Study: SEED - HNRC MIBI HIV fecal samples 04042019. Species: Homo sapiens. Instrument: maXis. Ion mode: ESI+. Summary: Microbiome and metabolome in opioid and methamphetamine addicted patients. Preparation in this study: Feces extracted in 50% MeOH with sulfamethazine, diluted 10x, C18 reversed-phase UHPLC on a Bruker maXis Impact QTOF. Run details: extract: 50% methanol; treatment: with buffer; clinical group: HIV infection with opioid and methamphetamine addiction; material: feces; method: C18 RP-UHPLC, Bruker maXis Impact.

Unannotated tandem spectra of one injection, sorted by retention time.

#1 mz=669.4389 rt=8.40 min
226.256  31
334.318  66
611.440  33
652.547  29
666.471  33
666.527  29
667.425  29
667.472  38
667.551  28
669.436  999

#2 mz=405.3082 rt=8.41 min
293.144  416
339.231  573
360.332  999
361.338  386

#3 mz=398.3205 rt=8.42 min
87.029  56
115.025  63
266.292  999
267.293  143
320.340  54
324.372  213
325.373  99
352.314  66
366.397  54
398.321  151

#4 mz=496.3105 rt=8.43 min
135.121  60
140.072  45
165.097  43
259.140  51
381.304  53
493.329  999
494.334  350
494.389  48
496.308  414

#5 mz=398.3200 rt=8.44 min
87.030  55
95.089  88
97.106  58
104.057  45
147.120  77
266.292  999
267.296  238
324.372  245
325.376  140
398.323  118

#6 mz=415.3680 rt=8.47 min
123.085  46
151.080  999
152.083  125
165.096  23
177.097  90
191.112  217
192.117  66
205.128  58
327.239  21
413.330  162

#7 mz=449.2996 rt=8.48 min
151.079  118
446.313  50
447.300  57
449.298  999

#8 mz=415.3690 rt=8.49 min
123.084  34
151.080  873
152.083  103
177.095  53
185.074  27
191.112  193
203.088  34
205.128  37
395.318  26
413.328  999

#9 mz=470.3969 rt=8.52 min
90.057  999
93.073  116
107.088  83
121.105  114
163.152  219
187.042  124
201.192  112
270.213  465
271.215  146
354.350  102

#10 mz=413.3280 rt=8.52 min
109.105  19
151.080  315
177.096  31
185.076  24
191.111  63
202.077  20
273.231  20
385.334  27
395.315  32
413.327  999

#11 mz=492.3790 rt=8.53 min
112.040  60
123.044  26
171.062  29
292.196  484
293.199  70
403.330  29
421.338  170
422.341  51
423.351  31
492.378  999

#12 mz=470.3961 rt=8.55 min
90.058  999
97.105  65
121.106  80
135.119  43
163.152  84
181.162  77
187.045  65
201.188  99
270.212  406
271.213  70

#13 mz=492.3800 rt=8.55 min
111.049  30
112.040  65
243.126  33
292.196  672
293.200  102
403.316  30
421.339  139
490.360  32
492.378  999

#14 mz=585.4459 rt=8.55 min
109.104  999
119.088  251
131.089  163
133.105  271
145.105  328
159.122  292
175.154  220
197.139  178
221.160  261
582.386  308

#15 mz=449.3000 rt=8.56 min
166.098  44
337.171  57
449.299  999

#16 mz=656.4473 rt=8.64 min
282.297  85
318.224  275
579.453  88
597.465  999
598.468  342
599.479  412
600.481  172
619.443  186
620.450  107
656.446  296

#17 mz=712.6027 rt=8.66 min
128.075  104
133.089  38
255.217  60
537.489  34
619.450  37
692.581  108
694.595  999
695.599  555
696.598  134
712.605  37

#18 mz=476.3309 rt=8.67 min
194.031  186
251.057  40
307.116  36
308.125  36
363.181  50
458.321  999
459.323  319
460.319  36
473.336  140
474.339  61

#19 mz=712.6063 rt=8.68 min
128.074  141
159.120  34
161.138  30
255.217  94
537.479  29
692.579  33
694.595  999
695.598  491
696.602  128
709.533  30

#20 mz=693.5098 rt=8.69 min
226.260  112
268.283  122
357.287  44
676.583  171
677.579  48
690.457  52
690.946  59
691.442  52
691.532  47
693.509  999

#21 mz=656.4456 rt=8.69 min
318.225  294
597.465  999
598.467  376
599.478  416
600.483  112
619.447  165
620.447  85
621.461  85
638.573  82
656.447  415

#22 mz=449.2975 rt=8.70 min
337.164  48
449.298  999

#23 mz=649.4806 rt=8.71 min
226.258  267
227.261  57
233.194  45
268.282  195
269.287  43
277.222  62
646.419  119
646.919  103
647.418  36
649.482  999

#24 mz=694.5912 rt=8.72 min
226.259  890
227.264  205
233.199  117
268.282  999
269.285  210
277.222  105
676.583  272
677.586  102
691.521  124
694.592  640

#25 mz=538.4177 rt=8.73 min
109.104  148
135.121  198
142.030  999
147.121  253
149.136  196
161.138  125
175.153  176
189.172  118
397.394  522
398.398  213

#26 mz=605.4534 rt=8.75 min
164.013  21
254.218  17
502.820  30
503.318  21
503.823  17
602.389  135
602.890  110
603.391  86
603.890  21
605.454  999

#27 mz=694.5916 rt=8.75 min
226.258  959
227.261  122
233.194  233
268.282  999
269.283  176
277.226  160
676.582  213
691.524  132
692.538  70
694.593  496

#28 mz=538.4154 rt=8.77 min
109.104  126
123.121  106
135.120  103
142.030  999
147.121  279
149.136  153
161.136  264
215.185  140
397.393  618
398.398  179

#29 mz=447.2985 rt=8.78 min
123.118  56
137.102  60
165.095  473
166.098  74
187.040  76
188.049  111
205.128  65
315.186  61
428.376  55
447.296  999

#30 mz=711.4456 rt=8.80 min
121.070  26
233.197  58
277.224  26
357.286  24
692.578  80
693.584  31
694.591  130
695.597  67
708.474  34
711.445  999

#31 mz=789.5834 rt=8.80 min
238.259  8
280.283  17
357.290  15
358.291  14
397.281  21
398.288  10
415.294  26
416.296  12
787.567  11
789.583  999

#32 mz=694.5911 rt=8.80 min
226.258  778
227.263  194
268.281  999
269.284  159
277.223  140
637.382  157
690.939  123
691.440  120
691.523  168
694.591  377

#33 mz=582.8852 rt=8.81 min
109.104  122
119.089  48
133.107  48
465.381  44
480.805  59
481.309  50
580.372  97
580.873  86
581.380  999
582.886  533

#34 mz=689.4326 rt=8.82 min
226.259  45
233.197  42
268.280  51
277.225  45
357.288  52
668.576  108
669.581  45
686.959  19
687.474  29
689.433  999

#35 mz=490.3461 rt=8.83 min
208.049  118
209.050  31
472.336  999
473.340  369
474.340  77
475.340  24
490.344  35

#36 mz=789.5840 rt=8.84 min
238.259  47
277.225  20
280.282  113
357.284  21
397.283  31
415.293  44
758.459  25
787.564  45
787.625  19
789.582  999

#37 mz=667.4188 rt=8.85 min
121.068  17
233.195  31
277.223  39
333.202  28
355.224  18
407.212  16
524.518  66
525.526  17
664.959  14
667.420  999

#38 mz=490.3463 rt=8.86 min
131.076  35
208.049  170
472.336  999
473.340  508
474.334  110
490.349  92

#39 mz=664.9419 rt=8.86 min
147.084  242
233.196  552
240.276  719
277.222  683
282.296  333
311.189  277
522.501  594
524.517  999
525.525  346
661.478  363

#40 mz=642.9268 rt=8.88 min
121.068  559
149.099  261
165.094  398
233.196  999
277.221  408
311.189  311
333.203  273
407.209  262
639.465  267
640.480  282

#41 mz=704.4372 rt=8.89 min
107.088  34
109.104  32
121.069  29
133.089  38
233.196  80
277.225  72
306.283  37
407.211  31
451.240  42
704.437  999

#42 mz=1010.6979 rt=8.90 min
254.219  37
255.222  16
280.283  14
298.244  17
299.247  9
989.717  15
990.722  17
1006.663  9
1007.679  10
1010.700  999

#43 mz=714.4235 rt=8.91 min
128.073  59
339.277  57
414.309  129
415.311  43
693.582  50
694.594  579
695.595  286
696.597  54
711.931  50
714.423  999

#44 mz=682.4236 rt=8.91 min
233.196  58
262.260  26
277.222  35
407.211  34
643.445  23
664.647  24
668.574  216
669.579  75
680.445  27
682.424  999

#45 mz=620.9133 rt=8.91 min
240.274  433
282.297  188
393.980  244
413.986  143
455.999  191
476.004  213
478.000  402
540.020  999
558.030  300
617.487  237

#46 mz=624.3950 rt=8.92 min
393.981  21
455.997  21
476.005  27
477.999  43
540.019  110
558.028  38
622.043  999
624.394  59

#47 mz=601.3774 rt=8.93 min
121.068  12
165.097  11
233.196  21
266.290  26
267.294  10
277.224  15
598.466  42
598.576  11
599.477  24
601.377  999

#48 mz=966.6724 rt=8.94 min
254.217  37
255.221  18
277.222  5
280.281  12
298.243  8
945.692  13
946.688  12
962.656  10
963.655  11
966.672  999

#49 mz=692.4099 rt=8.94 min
226.257  39
233.195  64
355.270  162
669.429  42
677.588  55
678.596  437
679.603  94
689.502  87
690.504  52
692.409  999

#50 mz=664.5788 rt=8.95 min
233.196  155
240.274  999
241.277  176
277.223  258
282.298  846
283.300  194
524.517  178
660.911  166
661.415  270
664.580  244

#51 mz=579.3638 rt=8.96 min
121.067  12
147.084  10
233.197  20
277.225  12
279.236  13
391.365  11
558.469  12
559.485  17
576.449  11
579.363  999

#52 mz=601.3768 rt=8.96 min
233.197  48
266.290  63
308.318  30
318.223  32
598.404  41
598.466  253
598.581  30
599.470  139
599.587  30
601.378  999

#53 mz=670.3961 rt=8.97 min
112.080  68
233.195  54
277.221  40
625.406  77
652.581  406
653.585  249
654.579  54
668.524  41
668.578  123
670.398  999

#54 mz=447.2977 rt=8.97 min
97.104  43
165.095  72
187.041  999
188.043  81
205.058  44
233.190  40
445.463  35
447.297  126

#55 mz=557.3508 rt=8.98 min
95.088  10
119.091  15
121.068  12
121.105  10
135.121  13
233.196  19
277.221  12
463.280  11
555.451  11
557.350  999

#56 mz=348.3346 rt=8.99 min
84.083  32
86.099  65
95.089  26
109.107  16
112.079  104
138.095  40
140.111  17
166.129  12
236.210  13
348.335  999

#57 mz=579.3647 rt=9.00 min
81.072  50
95.089  73
109.106  46
137.136  65
233.198  69
277.222  84
279.240  48
558.476  49
559.479  104
579.363  999

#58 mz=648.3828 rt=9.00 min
233.198  139
266.291  635
267.295  116
277.218  91
308.313  407
309.319  83
625.407  76
645.470  57
646.561  108
648.382  999

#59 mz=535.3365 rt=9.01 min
135.120  15
142.030  53
161.135  15
177.063  29
233.195  17
282.286  17
397.391  28
463.282  24
495.311  95
535.336  999

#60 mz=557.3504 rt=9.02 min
97.104  46
123.121  37
161.138  54
187.153  35
199.152  39
223.071  35
541.485  32
555.407  34
555.450  57
557.351  999
